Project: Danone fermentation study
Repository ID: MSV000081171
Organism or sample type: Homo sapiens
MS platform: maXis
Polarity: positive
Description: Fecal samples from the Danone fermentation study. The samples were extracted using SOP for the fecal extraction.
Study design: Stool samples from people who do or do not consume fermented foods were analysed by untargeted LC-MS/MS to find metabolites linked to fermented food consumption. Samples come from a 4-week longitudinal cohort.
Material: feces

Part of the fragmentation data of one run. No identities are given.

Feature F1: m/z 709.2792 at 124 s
strong (>30%): 231.1133 365.1364
medium (5-30%): 158.0953 168.0777 214.0870 219.1496 231.0803 232.1166 315.0496 366.1405 397.1369 468.6657 469.2053 707.2748
weak (<5%): 115.0504 144.0746 164.0687 187.0240 348.3041 371.8360 397.2044 411.1403 469.1425 614.6683 661.1974 688.1646 706.1735 706.3461

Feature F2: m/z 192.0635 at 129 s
strong (>30%): 146.0590
medium (5-30%): 124.0465 133.1005 148.0424 150.0439 159.0645 164.9829 166.0790 169.0435 169.0619 174.0541
weak (<5%): 105.9581 118.0579 123.0824 123.9900 133.0739 147.0636 175.0048 175.0586 176.9937

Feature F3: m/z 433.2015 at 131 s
strong (>30%): 433.2030
medium (5-30%): 87.0418 126.0591 149.0561 186.0907 192.0604 209.0828 251.1383 267.0958 359.2696 413.1676 413.2073 431.1851 431.2478
weak (<5%): 167.0639 174.0870 180.8037 191.0814 205.0992 214.1133 241.0145 241.1016 241.1392 242.1638 277.9545 303.0581 356.1290 368.1391

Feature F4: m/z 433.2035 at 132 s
strong (>30%): 431.1832 433.2047
medium (5-30%): 130.0654 165.0895 172.0975 180.0499 186.0805 209.0782 210.0838 219.1545 227.1006 239.1283 294.1305 300.0670 324.0999 333.0715 362.2764 431.0799 431.1449
weak (<5%): 209.1084 215.0584 215.1157 225.1120 233.1437 296.1779 318.0630 373.1699 415.1155

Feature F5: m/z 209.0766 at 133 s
strong (>30%): 209.0776
medium (5-30%): 105.0310 120.0851 149.0583 158.1427 164.0724 170.0470 193.0964
weak (<5%): 102.9692 117.0638 124.9873 132.9562 133.0653 144.0016 147.0932 149.9079 151.0379 151.0697 161.0112 166.0927 167.1161 176.9737 186.0166 191.0698 197.0894 198.0886 205.0626

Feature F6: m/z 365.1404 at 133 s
strong (>30%): 365.1354
medium (5-30%): 202.1070 363.1283
weak (<5%): 116.9149 123.0263 129.1022 130.0680 136.0726 140.1449 141.0884 146.8434 152.0553 152.0719 207.1337 211.1138 217.0862 224.0851 228.1711 243.1094 244.1678 247.0419 273.0727 305.1387 327.1100 343.1053 348.1084 348.1428 363.2008

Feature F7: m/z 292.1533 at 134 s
strong (>30%): 292.1514
medium (5-30%): 81.0339 85.0756 86.1020 107.0470 117.1139 129.1093 147.1221 163.1121 173.0999 178.0823 179.0116 180.0678 181.0853 181.1129 205.0941 263.0295 263.0676 265.0878 271.1012 273.1315 275.0882 285.0594
weak (<5%): 102.0915 137.0466 147.0452 147.0902 171.0457

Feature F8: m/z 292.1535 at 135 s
strong (>30%): 292.1532
medium (5-30%): 81.0331 86.0954 107.0504 125.0965 129.1109 151.0744 157.0371 166.0886 167.0719 171.0993 173.1052 207.1329 207.8388 219.0943 225.1032 229.0696 233.0992 234.0960 235.0771 253.0174 255.1042 258.0415 263.0756 265.0880 269.1177 274.1328 285.1292

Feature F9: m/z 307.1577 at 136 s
strong (>30%): 307.1595
medium (5-30%): 139.0422 147.1209 156.0797 158.0332 165.0710 166.0725 174.0524 181.0532 183.0577 205.0582 235.0732 273.0856 287.1023 287.1479 296.1080 300.1719
weak (<5%): 116.0641 128.0829 146.0602 173.0816 175.0388 191.0844 222.0637 263.0645 278.0635 280.3429 288.1079

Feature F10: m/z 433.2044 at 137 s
strong (>30%): 433.2037
medium (5-30%): 85.0251 153.0529 210.1028 229.0975 263.1454 355.1707 367.0210 418.1760 431.1648
weak (<5%): 144.0992 157.0883 163.0890 189.1202 193.0588 243.1315 262.1424 302.1660 321.1693 325.1154 326.1138 365.1127 371.2224 385.1773 408.2130 414.1673 415.1905 431.2145

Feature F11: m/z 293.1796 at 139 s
strong (>30%): 293.1791
medium (5-30%): 107.0470 131.1275 255.0997
weak (<5%): 105.0301 114.1053 121.0641 132.1218 162.0852 190.1146 195.0754 196.0727 198.1138 205.0515 206.0770 214.1213 219.0643 220.1042 223.0746 225.0403 237.0891 248.1030 264.1577 272.1633 272.8232 290.1376 291.1240 291.1667

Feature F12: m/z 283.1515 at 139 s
strong (>30%): 283.1505
medium (5-30%): 251.0914 265.1382
weak (<5%): 110.0932 125.0961 130.1137 137.0750 141.0668 143.1225 147.0812 149.1331 155.0451 166.9987 172.0538 197.0097 204.2587 207.1016 214.0779 215.0236 219.1023 243.1454 254.1312 259.1530 264.1443 266.0866 275.0957 281.1328 281.1625
